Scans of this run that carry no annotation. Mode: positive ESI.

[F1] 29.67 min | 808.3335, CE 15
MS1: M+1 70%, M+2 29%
BEGIN PEAKS
375.0019/68%
376.0021/25%
413.0145/30%
415.0319/50%
493.0788/25%
653.2034/100%
654.2062/61%
655.2025/29%
773.2939/33%
774.3008/28%
END PEAKS

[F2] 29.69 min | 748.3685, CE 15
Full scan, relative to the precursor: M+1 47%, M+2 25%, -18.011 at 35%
BEGIN PEAKS
239.0040/100%
240.0036/29%
255.0327/29%
313.0209/29%
355.0670/45%
357.0802/38%
475.1598/24%
593.2383/27%
594.2407/22%
713.3323/39%
END PEAKS

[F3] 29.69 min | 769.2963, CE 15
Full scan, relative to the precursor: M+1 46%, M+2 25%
BEGIN PEAKS
161.0775/8%
215.8573/24%
308.6693/76%
360.1647/8%
374.9987/14%
450.8759/14%
552.3875/8%
711.3602/8%
742.0181/8%
769.2950/100%
END PEAKS

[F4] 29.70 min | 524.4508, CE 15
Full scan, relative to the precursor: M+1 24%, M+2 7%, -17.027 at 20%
BEGIN PEAKS
120.9766/41%
133.0861/46%
174.1352/54%
177.1133/50%
199.0243/45%
223.0600/90%
275.2196/40%
405.7502/94%
475.3412/100%
507.5069/40%
END PEAKS

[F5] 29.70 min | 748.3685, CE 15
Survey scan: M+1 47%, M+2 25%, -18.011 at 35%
BEGIN PEAKS
239.0038/100%
255.0315/29%
313.0203/39%
355.0658/51%
357.0793/43%
358.0844/19%
475.1577/20%
593.2396/20%
713.3326/23%
714.3342/29%
END PEAKS

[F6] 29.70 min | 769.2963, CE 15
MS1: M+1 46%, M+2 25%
BEGIN PEAKS
126.9189/8%
388.7152/8%
449.0242/9%
536.2535/7%
642.9970/11%
653.1923/8%
682.8795/18%
724.9667/7%
767.4466/7%
769.2985/100%
END PEAKS

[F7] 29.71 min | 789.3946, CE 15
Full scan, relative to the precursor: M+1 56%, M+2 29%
BEGIN PEAKS
50.9537/100%
135.0652/24%
340.4176/14%
375.0033/28%
375.9987/18%
415.0338/38%
441.3482/17%
533.1169/15%
612.1578/13%
653.2045/30%
END PEAKS

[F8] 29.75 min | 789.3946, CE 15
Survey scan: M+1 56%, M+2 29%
BEGIN PEAKS
135.0635/97%
223.0911/37%
299.7330/39%
375.0029/100%
413.0229/46%
415.0331/43%
653.2007/89%
688.2112/46%
726.9390/44%
775.2892/36%
END PEAKS

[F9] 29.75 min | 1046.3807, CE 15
BEGIN PEAKS
87.9709/12%
87.9798/11%
135.0621/31%
891.2504/100%
892.2573/90%
893.2515/59%
894.2492/15%
1011.3444/15%
1012.3466/26%
1013.3533/24%
END PEAKS

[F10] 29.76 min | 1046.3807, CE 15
BEGIN PEAKS
135.0616/27%
772.1590/15%
773.1715/15%
891.2506/100%
892.2502/74%
893.2563/44%
894.2562/17%
1011.3488/25%
1012.3521/30%
1013.3594/14%
END PEAKS

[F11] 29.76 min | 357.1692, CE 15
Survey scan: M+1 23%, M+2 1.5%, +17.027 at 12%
BEGIN PEAKS
87.8918/26%
87.9003/23%
87.9131/45%
87.9253/23%
87.9824/37%
88.9225/24%
91.0545/45%
150.0634/23%
267.7467/21%
268.3015/100%
END PEAKS

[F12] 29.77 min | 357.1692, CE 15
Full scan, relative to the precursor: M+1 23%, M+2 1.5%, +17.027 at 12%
BEGIN PEAKS
91.0541/40%
94.0918/22%
125.8798/9%
148.9617/15%
179.0344/9%
233.0638/11%
268.2951/26%
268.3015/100%
315.8701/13%
342.9591/9%
END PEAKS

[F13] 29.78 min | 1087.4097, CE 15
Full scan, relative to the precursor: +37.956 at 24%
BEGIN PEAKS
62.9460/29%
67.8902/53%
87.9165/33%
250.7309/26%
313.7000/62%
354.7210/25%
631.2080/42%
660.4594/26%
879.5948/100%
1087.4237/27%
END PEAKS

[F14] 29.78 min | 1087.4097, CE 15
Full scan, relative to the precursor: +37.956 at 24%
BEGIN PEAKS
135.0616/35%
211.1124/37%
385.2191/41%
480.9655/39%
754.1389/47%
839.7928/43%
998.3901/40%
1009.3338/34%
1082.0652/64%
1087.4086/100%
END PEAKS

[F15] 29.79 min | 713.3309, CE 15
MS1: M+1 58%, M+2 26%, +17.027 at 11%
BEGIN PEAKS
87.8630/11%
239.0040/100%
240.0064/12%
241.0004/13%
313.0188/49%
315.0351/17%
353.0527/11%
355.0650/45%
357.0826/14%
475.1564/10%
END PEAKS

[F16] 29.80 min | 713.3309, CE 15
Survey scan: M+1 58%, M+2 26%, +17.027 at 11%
BEGIN PEAKS
239.0042/100%
240.0052/23%
240.9990/11%
313.0199/33%
315.0356/20%
355.0654/49%
356.0665/16%
357.0805/24%
475.1570/13%
593.2381/11%
END PEAKS

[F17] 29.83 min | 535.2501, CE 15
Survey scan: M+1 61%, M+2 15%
BEGIN PEAKS
88.0775/19%
147.0651/23%
171.0884/18%
179.0021/100%
180.0032/18%
253.0182/88%
255.0312/66%
255.0378/18%
281.0511/63%
282.0487/19%
END PEAKS

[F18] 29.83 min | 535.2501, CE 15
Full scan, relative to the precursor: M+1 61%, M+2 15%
BEGIN PEAKS
147.0658/16%
179.0016/50%
179.9994/20%
253.0162/36%
254.0137/13%
255.0321/100%
256.0318/14%
257.0284/13%
281.0504/61%
532.0908/21%
END PEAKS

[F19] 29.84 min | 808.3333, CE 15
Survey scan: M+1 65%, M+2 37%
BEGIN PEAKS
161.0769/24%
375.0022/74%
376.0012/41%
413.0161/34%
415.0348/34%
417.0317/32%
653.2052/100%
654.2034/47%
655.2047/27%
773.2972/35%
END PEAKS

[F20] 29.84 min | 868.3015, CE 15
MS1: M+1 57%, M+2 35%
BEGIN PEAKS
389.7475/19%
448.9476/41%
449.9467/24%
451.9456/18%
490.9952/100%
491.9941/38%
551.0300/17%
611.0901/49%
612.0924/27%
613.0880/17%
END PEAKS

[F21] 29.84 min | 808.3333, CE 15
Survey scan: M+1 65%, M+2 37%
BEGIN PEAKS
88.0415/52%
375.0020/89%
413.0147/45%
415.0298/43%
416.0334/39%
653.2048/100%
654.2077/53%
655.2007/36%
773.2991/63%
774.2974/59%
END PEAKS

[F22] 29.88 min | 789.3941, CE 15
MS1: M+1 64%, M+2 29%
BEGIN PEAKS
223.0972/21%
375.0033/20%
376.0054/26%
413.0083/16%
462.0896/100%
586.4541/15%
615.9083/13%
653.1956/25%
653.2119/24%
668.7983/17%
END PEAKS

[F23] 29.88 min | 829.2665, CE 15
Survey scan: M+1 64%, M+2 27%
BEGIN PEAKS
123.8402/48%
135.0622/7%
176.1956/31%
185.0898/14%
226.7546/35%
661.5647/5%
667.6087/10%
705.9894/5%
709.2510/5%
829.2656/100%
END PEAKS

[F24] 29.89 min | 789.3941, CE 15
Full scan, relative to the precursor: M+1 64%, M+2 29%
BEGIN PEAKS
135.0619/6%
161.9913/100%
298.9686/10%
336.1776/11%
356.4126/13%
374.9998/8%
413.0127/7%
653.2018/18%
772.2983/8%
773.2909/12%
END PEAKS

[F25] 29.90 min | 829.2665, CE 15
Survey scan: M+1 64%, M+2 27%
BEGIN PEAKS
63.0726/17%
415.8099/5%
509.9471/5%
635.1229/8%
641.6459/6%
705.1011/6%
746.1263/5%
762.0282/5%
812.9169/5%
829.2599/100%
END PEAKS

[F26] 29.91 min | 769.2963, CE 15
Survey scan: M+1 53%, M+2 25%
BEGIN PEAKS
50.9352/12%
60.0514/11%
81.8835/11%
90.9396/10%
269.7574/11%
380.0702/10%
383.8394/10%
426.2090/11%
446.3539/100%
769.2939/76%
END PEAKS

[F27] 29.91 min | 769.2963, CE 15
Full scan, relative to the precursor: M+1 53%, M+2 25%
BEGIN PEAKS
159.0601/8%
161.0775/6%
211.0827/7%
223.0974/8%
493.0861/7%
579.5416/8%
614.4346/42%
622.7943/5%
753.0823/6%
769.2977/100%
END PEAKS

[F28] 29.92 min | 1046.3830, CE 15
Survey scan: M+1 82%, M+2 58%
BEGIN PEAKS
135.0622/22%
161.0767/24%
344.7358/25%
771.1587/19%
891.2505/99%
892.2546/100%
893.2534/57%
1011.3471/34%
1012.3505/26%
1046.3815/24%
END PEAKS

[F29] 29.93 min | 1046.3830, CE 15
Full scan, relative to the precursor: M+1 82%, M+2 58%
BEGIN PEAKS
135.0618/31%
161.0760/16%
771.1520/18%
891.2528/100%
892.2553/63%
893.2489/49%
1011.3434/24%
1012.3509/34%
1013.3397/19%
1046.3823/17%
END PEAKS

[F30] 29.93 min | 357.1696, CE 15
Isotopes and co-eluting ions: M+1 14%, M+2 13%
BEGIN PEAKS
50.9267/22%
91.0534/54%
138.9031/27%
139.0019/30%
176.0933/23%
183.8163/82%
220.7563/26%
264.8242/23%
268.2978/100%
268.3062/22%
END PEAKS

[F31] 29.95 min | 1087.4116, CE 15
BEGIN PEAKS
69.0669/39%
103.9835/32%
145.1435/31%
171.1511/69%
181.7783/32%
433.4352/37%
465.8420/36%
869.0984/34%
871.3863/100%
1046.3860/32%
END PEAKS

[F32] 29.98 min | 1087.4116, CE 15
BEGIN PEAKS
92.8920/100%
137.0622/36%
595.9829/50%
848.1598/45%
874.0751/77%
877.9567/37%
983.2900/70%
1031.9055/50%
1071.5072/62%
1071.8232/48%
END PEAKS

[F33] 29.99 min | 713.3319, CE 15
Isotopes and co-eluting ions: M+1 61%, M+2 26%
BEGIN PEAKS
239.0045/100%
240.0029/28%
241.0023/34%
313.0199/50%
314.0188/19%
315.0350/31%
355.0649/51%
356.0666/20%
357.0828/36%
475.1574/20%
END PEAKS

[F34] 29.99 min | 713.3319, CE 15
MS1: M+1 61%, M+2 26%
BEGIN PEAKS
152.8545/20%
239.0035/100%
240.0030/21%
313.0203/64%
315.0360/18%
355.0678/41%
356.0655/14%
357.0834/38%
475.1594/32%
476.1625/22%
END PEAKS

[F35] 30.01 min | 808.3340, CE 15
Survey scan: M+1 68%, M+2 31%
BEGIN PEAKS
223.0914/27%
298.9679/21%
375.0011/60%
376.0047/32%
413.0165/35%
415.0344/69%
653.2040/100%
654.2068/35%
773.2939/43%
774.3044/56%
END PEAKS

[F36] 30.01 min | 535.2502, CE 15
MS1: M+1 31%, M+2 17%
BEGIN PEAKS
73.0483/23%
179.0012/94%
180.9989/29%
253.0145/97%
254.0184/59%
255.0209/26%
255.0326/100%
256.0359/24%
257.0291/24%
281.0512/82%
END PEAKS

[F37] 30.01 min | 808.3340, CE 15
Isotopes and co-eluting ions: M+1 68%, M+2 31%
BEGIN PEAKS
223.0937/38%
375.0025/100%
376.0009/37%
413.0186/36%
415.0316/57%
451.0354/42%
653.1992/34%
654.2056/54%
773.2984/71%
774.3029/35%
END PEAKS

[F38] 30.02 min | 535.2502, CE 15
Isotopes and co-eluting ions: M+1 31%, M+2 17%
BEGIN PEAKS
147.0659/19%
179.0014/80%
180.0045/31%
253.0179/57%
254.0219/18%
255.0325/100%
256.0336/33%
265.0184/17%
281.0516/75%
297.0775/22%
END PEAKS

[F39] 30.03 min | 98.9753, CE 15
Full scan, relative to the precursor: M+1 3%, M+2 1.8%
BEGIN PEAKS
50.0351/30%
58.0544/100%
63.0270/22%
72.9992/35%
73.0337/32%
73.9607/68%
76.0251/24%
84.0884/26%
87.9118/32%
92.8929/29%
END PEAKS

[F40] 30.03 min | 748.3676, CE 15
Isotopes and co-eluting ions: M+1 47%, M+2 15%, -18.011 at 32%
BEGIN PEAKS
239.0038/100%
240.0036/29%
255.0304/29%
313.0205/27%
355.0674/66%
356.0688/32%
357.0826/32%
475.1614/31%
713.3303/25%
714.3318/26%
END PEAKS

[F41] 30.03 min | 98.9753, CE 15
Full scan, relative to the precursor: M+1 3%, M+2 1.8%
BEGIN PEAKS
55.7679/100%
56.1291/94%
END PEAKS

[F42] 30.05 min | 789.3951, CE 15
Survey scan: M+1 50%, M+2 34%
BEGIN PEAKS
113.9393/100%
135.0632/10%
326.7120/10%
330.7664/20%
375.0007/30%
415.0345/15%
417.0433/10%
476.0316/10%
654.2017/11%
772.4531/14%
END PEAKS

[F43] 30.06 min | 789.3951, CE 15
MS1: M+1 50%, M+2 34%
BEGIN PEAKS
135.0624/100%
375.0014/76%
375.0103/52%
413.0172/67%
415.0340/44%
417.0522/57%
493.0778/57%
493.0854/64%
533.1063/56%
712.3752/66%
END PEAKS

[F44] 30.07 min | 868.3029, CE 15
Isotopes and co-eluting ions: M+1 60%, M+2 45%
BEGIN PEAKS
122.9914/32%
414.7634/20%
448.9478/38%
449.9465/46%
490.9951/100%
491.9932/27%
611.0846/33%
612.0892/49%
834.2645/33%
852.2736/23%
END PEAKS

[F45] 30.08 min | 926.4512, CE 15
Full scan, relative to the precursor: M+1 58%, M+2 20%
BEGIN PEAKS
135.0623/100%
177.1100/28%
255.0325/39%
297.0831/20%
304.1545/25%
535.2507/34%
771.3097/18%
772.3235/29%
891.4122/48%
892.4123/54%
END PEAKS

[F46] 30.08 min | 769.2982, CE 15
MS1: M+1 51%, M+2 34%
BEGIN PEAKS
415.0328/17%
419.6847/14%
446.3534/14%
483.3547/17%
552.4638/14%
610.8679/29%
674.3558/14%
730.8950/14%
769.2937/80%
769.3046/100%
END PEAKS

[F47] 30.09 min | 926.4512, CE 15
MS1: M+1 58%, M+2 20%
BEGIN PEAKS
124.1576/70%
135.0621/100%
135.0657/34%
176.8816/22%
255.0337/52%
535.2498/45%
536.2517/37%
891.4113/38%
892.4185/56%
893.4151/19%
END PEAKS

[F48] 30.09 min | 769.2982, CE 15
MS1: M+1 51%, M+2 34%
BEGIN PEAKS
159.0641/5%
230.1448/5%
337.2320/6%
375.0034/5%
417.0544/5%
454.7833/5%
522.4904/5%
679.6035/9%
739.9845/6%
769.2983/100%
END PEAKS

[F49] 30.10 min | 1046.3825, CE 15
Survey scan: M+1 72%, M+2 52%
BEGIN PEAKS
135.0630/27%
753.0115/12%
773.1752/13%
891.2543/100%
892.2509/75%
893.2509/80%
894.2595/17%
1011.3391/33%
1012.3690/12%
1013.3454/27%
END PEAKS

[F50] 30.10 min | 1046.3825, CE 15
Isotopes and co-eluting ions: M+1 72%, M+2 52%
BEGIN PEAKS
135.0632/28%
161.0776/12%
891.2506/100%
892.2513/84%
893.2535/44%
894.2438/13%
1011.3387/29%
1012.3557/17%
1013.3380/12%
1046.3859/15%
END PEAKS

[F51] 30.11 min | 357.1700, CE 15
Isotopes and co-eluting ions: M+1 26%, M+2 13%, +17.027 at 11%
BEGIN PEAKS
60.9234/44%
65.0388/21%
91.0559/25%
268.2985/100%
268.3049/46%
285.9489/10%
326.9710/11%
328.9420/19%
328.9673/10%
331.7113/11%
END PEAKS

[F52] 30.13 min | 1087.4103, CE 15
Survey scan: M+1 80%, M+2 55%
BEGIN PEAKS
66.0988/33%
75.1056/29%
260.9175/32%
298.3545/28%
370.9381/28%
404.1407/100%
405.7916/43%
517.5167/35%
552.5894/33%
1082.1973/37%
END PEAKS

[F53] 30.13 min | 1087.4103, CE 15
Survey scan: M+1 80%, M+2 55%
BEGIN PEAKS
135.0637/56%
137.0947/51%
633.6529/54%
670.9367/62%
698.1803/100%
812.6974/58%
819.7875/64%
868.1448/51%
919.9087/69%
1070.3379/60%
END PEAKS

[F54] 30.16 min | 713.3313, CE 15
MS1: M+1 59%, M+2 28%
BEGIN PEAKS
239.0043/100%
241.0024/21%
313.0158/18%
313.0225/36%
353.0498/14%
355.0672/50%
356.0661/19%
357.0834/28%
358.0828/14%
475.1564/20%
END PEAKS

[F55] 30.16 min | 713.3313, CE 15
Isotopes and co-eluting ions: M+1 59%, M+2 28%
BEGIN PEAKS
116.8788/23%
239.0045/100%
240.0036/25%
241.0024/20%
313.0193/48%
315.0345/25%
340.3501/27%
355.0659/69%
357.0849/25%
358.0831/22%
END PEAKS

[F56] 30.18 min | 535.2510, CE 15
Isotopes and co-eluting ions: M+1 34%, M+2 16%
BEGIN PEAKS
65.8939/27%
147.0639/24%
178.9996/100%
180.0021/31%
215.9576/36%
253.0166/89%
254.0161/29%
255.0310/79%
256.0296/38%
281.0519/68%
END PEAKS

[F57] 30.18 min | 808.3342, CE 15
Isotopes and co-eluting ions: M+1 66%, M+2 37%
BEGIN PEAKS
375.0019/100%
376.0019/32%
413.0178/46%
415.0337/75%
416.0365/35%
533.1118/31%
653.2023/57%
655.2028/34%
773.2979/30%
774.3063/29%
END PEAKS

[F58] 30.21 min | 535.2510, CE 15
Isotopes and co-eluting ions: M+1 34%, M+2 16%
BEGIN PEAKS
147.0652/12%
179.0005/64%
180.0015/16%
253.0175/47%
254.0148/18%
255.0319/100%
256.0341/31%
281.0478/16%
281.0546/16%
297.0833/12%
END PEAKS

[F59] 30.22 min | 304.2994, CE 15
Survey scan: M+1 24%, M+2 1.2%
BEGIN PEAKS
91.0544/49%
198.8770/3%
212.2380/39%
212.7759/2%
213.2403/18%
253.2596/7%
280.0480/3%
289.2289/3%
293.0319/2%
304.3000/100%
END PEAKS

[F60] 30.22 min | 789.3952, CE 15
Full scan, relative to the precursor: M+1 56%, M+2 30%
BEGIN PEAKS
58.9774/100%
135.0614/48%
161.0802/31%
316.2537/34%
395.2229/73%
401.0150/30%
476.0272/30%
533.1100/51%
709.0748/31%
773.2985/31%
END PEAKS

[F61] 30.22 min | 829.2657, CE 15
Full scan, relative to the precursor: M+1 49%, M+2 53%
BEGIN PEAKS
101.9458/7%
276.8925/23%
327.7192/6%
355.0647/5%
399.7152/8%
556.2766/5%
608.6411/7%
636.4570/10%
705.1204/7%
829.2588/100%
END PEAKS

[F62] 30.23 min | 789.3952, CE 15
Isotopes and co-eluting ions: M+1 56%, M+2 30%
BEGIN PEAKS
135.0636/81%
223.0940/56%
375.0027/100%
413.0194/88%
415.0291/84%
459.0690/53%
653.1999/52%
653.2114/84%
654.2048/61%
714.1641/53%
END PEAKS

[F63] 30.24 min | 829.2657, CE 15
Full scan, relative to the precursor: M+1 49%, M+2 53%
BEGIN PEAKS
61.0096/5%
523.4946/4%
602.6410/4%
607.8973/5%
612.9786/4%
613.1594/5%
671.0868/8%
713.1862/5%
769.2820/6%
829.2620/100%
END PEAKS

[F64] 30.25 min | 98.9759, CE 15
BEGIN PEAKS
57.6855/5%
76.8406/9%
96.6880/100%
END PEAKS

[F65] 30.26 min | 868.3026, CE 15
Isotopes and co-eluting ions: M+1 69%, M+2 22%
BEGIN PEAKS
83.0301/22%
151.1650/25%
448.9474/56%
450.9646/15%
490.9933/100%
491.9955/26%
492.9974/21%
611.0901/53%
833.2661/26%
835.2739/15%
END PEAKS

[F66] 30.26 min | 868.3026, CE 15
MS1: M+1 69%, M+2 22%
BEGIN PEAKS
372.9180/100%
448.9490/81%
490.9884/63%
490.9987/88%
491.9944/50%
568.3594/52%
611.0879/72%
612.0870/48%
833.2642/47%
868.2997/49%
END PEAKS

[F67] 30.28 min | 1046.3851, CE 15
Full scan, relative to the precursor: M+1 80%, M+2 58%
BEGIN PEAKS
135.0625/38%
771.1569/12%
891.2488/73%
892.2534/100%
893.2565/28%
894.2552/18%
1011.3448/20%
1012.3396/13%
1012.3578/13%
1013.3456/20%
END PEAKS

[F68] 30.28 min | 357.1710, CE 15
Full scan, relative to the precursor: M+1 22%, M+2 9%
BEGIN PEAKS
53.9583/38%
56.8913/37%
62.9894/54%
72.9646/55%
78.9124/42%
78.9561/63%
91.0543/55%
177.9878/39%
268.2950/51%
268.3015/100%
END PEAKS

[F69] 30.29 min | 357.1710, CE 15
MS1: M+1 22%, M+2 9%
BEGIN PEAKS
75.0264/12%
91.0540/29%
141.9747/14%
180.0980/29%
195.0322/11%
210.2343/57%
268.2994/100%
328.9647/12%
342.9637/15%
346.9632/13%
END PEAKS

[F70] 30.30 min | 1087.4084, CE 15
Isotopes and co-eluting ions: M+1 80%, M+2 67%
BEGIN PEAKS
79.0223/37%
84.0991/34%
98.1309/35%
161.9613/57%
175.8850/38%
190.8006/53%
401.3730/42%
549.4880/100%
637.6202/58%
820.7379/44%
END PEAKS

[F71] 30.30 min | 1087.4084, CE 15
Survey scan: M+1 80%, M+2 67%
BEGIN PEAKS
123.9854/13%
191.1226/100%
316.7540/12%
363.0585/92%
478.0061/18%
587.2148/17%
874.8007/13%
901.6628/16%
1069.3275/13%
1087.4230/14%
END PEAKS

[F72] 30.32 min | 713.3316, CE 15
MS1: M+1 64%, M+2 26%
BEGIN PEAKS
101.9962/11%
239.0042/100%
240.0043/27%
241.0020/11%
313.0191/45%
315.0313/15%
355.0665/38%
357.0817/31%
475.1581/11%
524.4456/10%
END PEAKS

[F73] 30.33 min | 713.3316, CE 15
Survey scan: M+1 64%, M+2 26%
BEGIN PEAKS
239.0042/100%
240.0062/13%
241.0011/13%
313.0208/43%
314.0213/12%
315.0292/15%
353.0529/11%
355.0649/46%
357.0832/36%
358.0855/11%
END PEAKS

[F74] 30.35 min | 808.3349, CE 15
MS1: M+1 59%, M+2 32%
BEGIN PEAKS
223.0933/44%
298.9692/34%
375.0008/96%
376.0021/58%
415.0308/65%
493.0823/23%
653.2050/100%
654.2074/58%
773.3012/49%
774.2999/40%
END PEAKS

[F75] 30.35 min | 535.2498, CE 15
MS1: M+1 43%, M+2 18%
BEGIN PEAKS
179.0011/100%
180.0002/20%
194.9956/24%
253.0186/53%
254.0132/21%
255.0325/87%
281.0479/36%
281.0536/37%
297.0801/15%
298.0792/17%
END PEAKS

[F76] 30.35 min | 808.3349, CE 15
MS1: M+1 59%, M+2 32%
BEGIN PEAKS
375.0038/100%
376.0015/37%
415.0331/71%
451.0283/30%
493.0813/33%
611.1585/32%
653.2056/97%
654.2054/70%
773.2901/46%
775.3009/50%
END PEAKS

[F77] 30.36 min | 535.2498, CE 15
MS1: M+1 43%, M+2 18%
BEGIN PEAKS
179.0010/43%
180.0012/17%
253.0159/56%
254.0208/13%
255.0332/100%
257.0289/10%
281.0517/35%
282.0545/10%
297.0803/23%
298.0811/10%
END PEAKS

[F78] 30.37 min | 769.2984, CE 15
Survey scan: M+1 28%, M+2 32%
BEGIN PEAKS
101.8655/32%
101.8944/32%
101.9938/76%
107.0786/45%
109.9796/38%
222.2401/41%
504.0961/63%
514.5518/35%
530.3835/57%
769.2914/100%
END PEAKS

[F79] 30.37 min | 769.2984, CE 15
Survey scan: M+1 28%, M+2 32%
BEGIN PEAKS
72.9010/32%
306.2315/10%
340.0329/11%
374.8995/10%
399.6866/14%
564.4678/17%
584.1668/10%
613.0477/17%
689.9263/15%
769.2999/100%
END PEAKS

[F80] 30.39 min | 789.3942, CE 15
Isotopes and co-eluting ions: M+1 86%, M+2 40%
BEGIN PEAKS
135.0649/26%
230.7552/100%
374.9991/34%
375.7978/37%
413.0191/23%
415.0338/40%
494.0798/24%
533.6763/24%
653.2249/20%
655.2047/28%
END PEAKS

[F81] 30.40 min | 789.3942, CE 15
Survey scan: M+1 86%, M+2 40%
BEGIN PEAKS
135.0643/38%
220.7744/22%
374.2976/23%
375.0015/100%
413.0180/32%
417.0483/26%
493.0764/43%
603.4913/25%
653.2084/60%
771.3312/31%
END PEAKS

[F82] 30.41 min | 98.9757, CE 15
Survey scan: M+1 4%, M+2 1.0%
BEGIN PEAKS
50.8963/100%
50.9025/93%
50.9662/85%
51.9381/65%
51.9626/80%
53.0158/60%
53.9335/95%
61.8863/83%
64.0928/74%
79.0978/62%
END PEAKS

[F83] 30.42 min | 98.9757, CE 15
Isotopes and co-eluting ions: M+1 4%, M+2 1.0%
BEGIN PEAKS
50.0315/100%
51.0117/7%
69.5618/7%
70.4945/7%
90.6518/7%
END PEAKS

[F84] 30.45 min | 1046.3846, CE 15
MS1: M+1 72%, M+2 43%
BEGIN PEAKS
135.0621/33%
161.0765/13%
771.1614/16%
891.2484/100%
892.2567/80%
893.2504/47%
1011.3335/13%
1011.3568/15%
1012.3466/24%
1046.3860/20%
END PEAKS

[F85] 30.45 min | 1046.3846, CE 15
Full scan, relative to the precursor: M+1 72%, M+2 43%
BEGIN PEAKS
135.0630/27%
319.1768/25%
771.1572/10%
891.2545/100%
892.2546/85%
893.2518/49%
1011.3450/25%
1012.3484/17%
1013.3480/18%
1046.3893/18%
END PEAKS

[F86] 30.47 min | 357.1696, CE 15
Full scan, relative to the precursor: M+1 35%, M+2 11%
BEGIN PEAKS
50.9061/39%
50.9299/29%
50.9450/59%
50.9597/40%
52.9577/29%
56.9280/33%
56.9927/49%
91.0747/49%
204.9872/30%
268.3004/100%
END PEAKS

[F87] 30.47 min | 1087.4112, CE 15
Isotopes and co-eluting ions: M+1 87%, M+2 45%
BEGIN PEAKS
57.0201/80%
343.4041/100%
540.3345/25%
542.4902/29%
596.9710/22%
853.7879/33%
914.4285/25%
1039.2965/23%
1070.3253/22%
1071.3340/46%
END PEAKS

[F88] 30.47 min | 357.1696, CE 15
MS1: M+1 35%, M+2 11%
BEGIN PEAKS
67.0452/25%
91.0544/100%
179.0329/14%
268.2969/91%
268.9934/20%
269.3048/44%
269.9867/18%
298.8982/15%
312.9534/13%
342.9597/30%
END PEAKS

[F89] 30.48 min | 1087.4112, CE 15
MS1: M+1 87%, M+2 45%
BEGIN PEAKS
198.1837/100%
320.7613/15%
638.8945/15%
729.4806/13%
763.6221/13%
781.2822/16%
907.6008/15%
1005.4566/18%
1009.4216/13%
1071.9729/17%
END PEAKS

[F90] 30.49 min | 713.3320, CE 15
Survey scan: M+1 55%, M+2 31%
BEGIN PEAKS
239.0035/100%
240.0039/24%
241.0024/17%
313.0184/35%
314.0225/15%
315.0207/13%
315.0348/23%
355.0657/53%
356.0698/16%
357.0840/18%
END PEAKS

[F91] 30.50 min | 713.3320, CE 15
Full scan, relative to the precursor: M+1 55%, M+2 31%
BEGIN PEAKS
239.0041/100%
240.0040/20%
241.0034/16%
313.0203/53%
315.0326/14%
353.0513/10%
355.0663/38%
357.0810/36%
475.1601/17%
476.1622/10%
END PEAKS

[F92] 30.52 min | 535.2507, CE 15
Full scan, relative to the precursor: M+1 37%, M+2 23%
BEGIN PEAKS
147.0650/18%
172.1806/52%
179.0003/63%
180.0011/23%
194.9944/23%
253.0130/33%
254.0219/16%
255.0312/100%
281.0499/54%
326.9629/23%
END PEAKS

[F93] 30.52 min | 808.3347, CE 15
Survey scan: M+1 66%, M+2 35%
BEGIN PEAKS
375.0026/100%
376.0000/38%
413.0178/39%
415.0330/56%
416.0308/26%
451.0312/41%
493.0764/23%
653.2028/71%
654.2099/35%
773.2911/38%
END PEAKS

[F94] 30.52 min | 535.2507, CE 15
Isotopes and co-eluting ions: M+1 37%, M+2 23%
BEGIN PEAKS
147.0669/18%
178.9999/58%
180.0040/14%
180.9982/16%
192.9826/17%
253.0172/82%
255.0272/17%
255.0348/100%
281.0505/45%
326.9685/15%
END PEAKS

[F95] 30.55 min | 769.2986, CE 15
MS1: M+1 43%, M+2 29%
BEGIN PEAKS
266.3075/7%
306.7806/7%
415.0313/15%
545.2897/6%
591.0905/7%
665.7673/8%
673.3942/8%
728.9780/7%
747.9999/12%
769.2940/100%
END PEAKS

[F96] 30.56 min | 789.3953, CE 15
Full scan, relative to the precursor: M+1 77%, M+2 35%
BEGIN PEAKS
205.1411/89%
232.9540/100%
375.0037/33%
413.0215/30%
415.0320/54%
517.3274/33%
555.2168/18%
601.8018/20%
653.2029/61%
667.9257/17%
END PEAKS

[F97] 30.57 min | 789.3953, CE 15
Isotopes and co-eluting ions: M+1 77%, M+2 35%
BEGIN PEAKS
121.0480/43%
135.0625/74%
375.0035/79%
376.0056/47%
415.0345/42%
451.0302/38%
493.0793/100%
653.1985/80%
772.1671/58%
774.2969/41%
END PEAKS

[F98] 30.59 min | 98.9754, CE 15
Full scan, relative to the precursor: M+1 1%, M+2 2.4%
BEGIN PEAKS
51.0578/51%
51.9400/89%
55.9001/100%
55.9355/71%
57.0383/50%
66.0185/51%
76.0156/57%
79.9153/50%
82.9951/56%
94.1016/55%
END PEAKS

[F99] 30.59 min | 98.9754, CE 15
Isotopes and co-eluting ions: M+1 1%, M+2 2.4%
BEGIN PEAKS
50.0404/79%
56.7607/100%
89.1111/79%
END PEAKS

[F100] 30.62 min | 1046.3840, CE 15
BEGIN PEAKS
107.0538/12%
135.0636/32%
891.2549/100%
892.2523/89%
893.2375/13%
893.2557/44%
894.2552/15%
1012.3508/17%
1013.3497/15%
1046.3782/13%
END PEAKS

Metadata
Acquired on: Waters SYNAPT G2-S
